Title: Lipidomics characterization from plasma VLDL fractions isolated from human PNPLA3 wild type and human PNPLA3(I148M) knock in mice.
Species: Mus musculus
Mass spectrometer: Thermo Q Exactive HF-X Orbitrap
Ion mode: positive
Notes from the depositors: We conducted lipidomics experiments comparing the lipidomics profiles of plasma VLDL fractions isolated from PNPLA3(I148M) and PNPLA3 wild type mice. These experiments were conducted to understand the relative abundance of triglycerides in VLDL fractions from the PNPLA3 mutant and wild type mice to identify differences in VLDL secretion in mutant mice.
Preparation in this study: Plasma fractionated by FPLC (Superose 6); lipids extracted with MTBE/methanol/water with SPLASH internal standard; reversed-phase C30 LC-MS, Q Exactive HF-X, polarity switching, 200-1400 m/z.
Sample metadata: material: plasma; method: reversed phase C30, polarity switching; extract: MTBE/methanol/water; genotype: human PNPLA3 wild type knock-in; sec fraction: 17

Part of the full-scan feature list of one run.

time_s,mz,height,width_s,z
961,409.198,1.3e5,17,-
961,338.217,1.3e5,11,-
961,814.633,1.3e5,5,-
961,293.196,1.2e5,5,-
961,218.108,1.2e5,7,-
961,215.220,1.1e5,13,-
962,496.385,1.3e5,18,-
962,240.181,1.3e5,37,-
962,341.157,1.1e5,11,-
962,306.031,1.6e5,99,-
962,295.213,1.4e5,63,-
962,432.238,1.3e5,4,-
962,271.176,1.2e5,31,-
962,224.917,1.2e5,30,-
963,578.660,1.6e5,6,-
963,256.191,1.3e5,7,-
963,679.635,1.2e5,8,-
964,229.105,1.3e5,10,-
964,549.483,1.3e5,25,-
964,476.307,1.2e5,26,-
964,381.340,1.2e5,19,-
965,321.264,1.2e5,6,-
966,240.153,1.3e5,33,-
967,228.146,1.2e5,28,-
967,302.234,1.2e5,8,-
968,307.031,1.2e5,8,-
968,268.102,1.2e5,85,-
969,220.935,1.4e5,16,-
969,219.086,1.3e5,30,-
969,668.618,1.3e5,26,-
969,392.288,1.2e5,18,-
970,859.252,1.5e5,5,-
970,785.654,1.4e5,8,-
970,475.462,1.3e5,62,-
972,536.504,1.3e5,29,-
973,218.108,1.5e5,20,-
973,356.909,1.2e5,9,-
973,329.005,1.1e5,9,-
974,204.124,1.2e5,11,-
974,217.120,1.2e5,11,-
975,255.145,1.5e5,43,-
975,542.427,1.5e5,120,-
975,263.187,1.3e5,12,-
976,535.502,3.5e5,273,-
977,761.673,1.3e5,6,-
977,814.633,1.3e5,6,-
977,689.643,1.2e5,11,-
977,233.153,1.2e5,9,-
977,595.524,1.1e5,10,-
977,214.090,1.2e5,11,-
979,457.277,2.1e5,380,-
979,748.521,1.6e5,25,-
979,242.035,1.2e5,4,-
979,207.149,1.2e5,42,-
979,240.190,1.2e5,13,-
979,758.222,1.2e5,11,-
980,1071.939,1.5e5,32,-
980,637.625,1.5e5,216,-
980,264.181,1.4e5,16,-
980,679.635,1.4e5,25,-
980,293.270,1.4e5,127,-
980,210.098,1.1e5,11,-
980,246.120,1.1e5,19,-
981,790.589,1.2e5,8,-
981,224.916,1.2e5,18,-
981,327.202,1.2e5,15,-
981,272.970,1.2e5,21,-
982,216.146,1.1e5,18,-
984,712.609,4.4e5,9,1
984,717.564,3.5e5,10,1
984,220.935,1.4e5,21,-
984,241.096,1.3e5,46,-
984,360.324,1.2e5,4,-
985,601.472,1.4e5,49,-
985,228.146,1.3e5,5,-
986,302.234,1.2e5,25,-
988,506.473,4.0e5,14,1
988,606.510,3.0e5,5,-
988,369.351,2.4e5,11,-
988,277.069,1.5e5,38,-
988,413.324,1.4e5,4,-
988,378.321,1.3e5,10,-
989,588.556,3.0e5,12,-
989,497.424,1.5e5,50,-
989,593.512,1.4e5,7,-
989,381.340,1.3e5,21,-
989,689.643,1.3e5,12,-
990,373.183,1.2e5,7,-
991,233.154,1.5e5,11,-
991,761.673,1.4e5,11,-
991,381.149,1.2e5,7,-
991,241.070,1.4e5,55,-
992,266.147,1.5e5,24,-
992,222.171,1.3e5,11,-
994,506.513,2.4e5,107,-
994,286.238,1.1e5,12,-
995,531.525,1.5e5,17,-
996,648.572,4.0e5,8,1
996,222.135,1.3e5,123,-
997,610.520,1.7e5,10,-
